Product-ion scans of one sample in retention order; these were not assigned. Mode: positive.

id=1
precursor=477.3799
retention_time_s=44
No.        m/e        norm. int.
================================
1          60.084     1
2          88.113     2
3          102.128    34
4          376.257    5
5          393.087    1
6          421.113    1
7          449.144    1
8          459.349    1
9          475.839    3
10         477.378    100
END

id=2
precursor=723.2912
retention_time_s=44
No.        m/e        norm. int.
================================
1          337.105    100
2          337.228    2
3          409.175    23
4          723.289    27
END

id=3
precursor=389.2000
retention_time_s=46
No.        m/e        norm. int.
================================
1          175.014    19
2          176.018    13
3          177.019    16
4          231.079    4
5          233.082    5
6          276.071    5
7          277.073    8
8          332.134    31
9          333.136    96
10         389.199    100
END

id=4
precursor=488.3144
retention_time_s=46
No.        m/e        norm. int.
================================
1          60.082     1
2          102.093    2
3          102.128    42
4          175.014    1
5          275.065    2
6          331.129    13
7          387.193    14
8          471.175    1
9          471.363    1
10         488.312    100
END

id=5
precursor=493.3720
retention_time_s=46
No.        m/e        norm. int.
================================
1          102.128    24
2          331.132    12
3          374.243    11
4          395.104    15
5          411.177    7
6          433.152    13
7          451.163    37
8          475.372    8
9          476.303    7
10         493.374    100
END

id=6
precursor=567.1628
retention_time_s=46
No.        m/e        norm. int.
================================
1          203.006    3
2          327.123    1
3          347.071    2
4          409.174    45
5          425.147    2
6          477.134    10
7          507.144    30
8          525.165    1
9          565.320    2
10         567.163    100
END

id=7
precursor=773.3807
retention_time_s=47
No.        m/e        norm. int.
================================
1          175.014    1
2          275.066    1
3          331.129    41
4          387.192    100
5          388.196    1
6          398.241    33
7          409.172    2
8          495.252    1
9          773.378    65
END

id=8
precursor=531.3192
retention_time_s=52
No.        m/e        norm. int.
================================
1          59.063     10
2          289.178    1
3          307.189    1
4          331.128    1
5          387.191    2
6          475.149    1
7          489.119    1
8          513.354    1
9          529.616    1
10         531.318    100
END

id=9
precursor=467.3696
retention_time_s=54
No.        m/e        norm. int.
================================
1          351.094    25
2          389.342    15
3          394.089    31
4          403.354    26
5          407.158    31
6          413.342    41
7          431.350    60
8          449.362    54
9          450.152    25
10         467.370    100
END

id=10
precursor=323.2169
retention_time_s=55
No.        m/e        norm. int.
================================
1          104.990    7
2          180.976    7
3          200.169    17
4          235.169    8
5          261.225    9
6          262.982    43
7          263.202    11
8          305.213    11
9          306.262    7
10         323.217    100
END

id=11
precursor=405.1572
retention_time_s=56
No.        m/e        norm. int.
================================
1          119.026    3
2          175.017    27
3          227.046    4
4          276.072    7
5          293.035    23
6          331.131    19
7          332.134    43
8          349.096    81
9          388.197    100
10         405.158    41
END

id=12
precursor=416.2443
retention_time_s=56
No.        m/e        norm. int.
================================
1          74.098     69
2          119.086    42
3          175.043    29
4          315.135    30
5          343.127    55
6          371.198    33
7          381.306    28
8          399.198    67
9          399.347    35
10         416.244    100
END

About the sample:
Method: QTOF positive mode
Run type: pooled QC
Project: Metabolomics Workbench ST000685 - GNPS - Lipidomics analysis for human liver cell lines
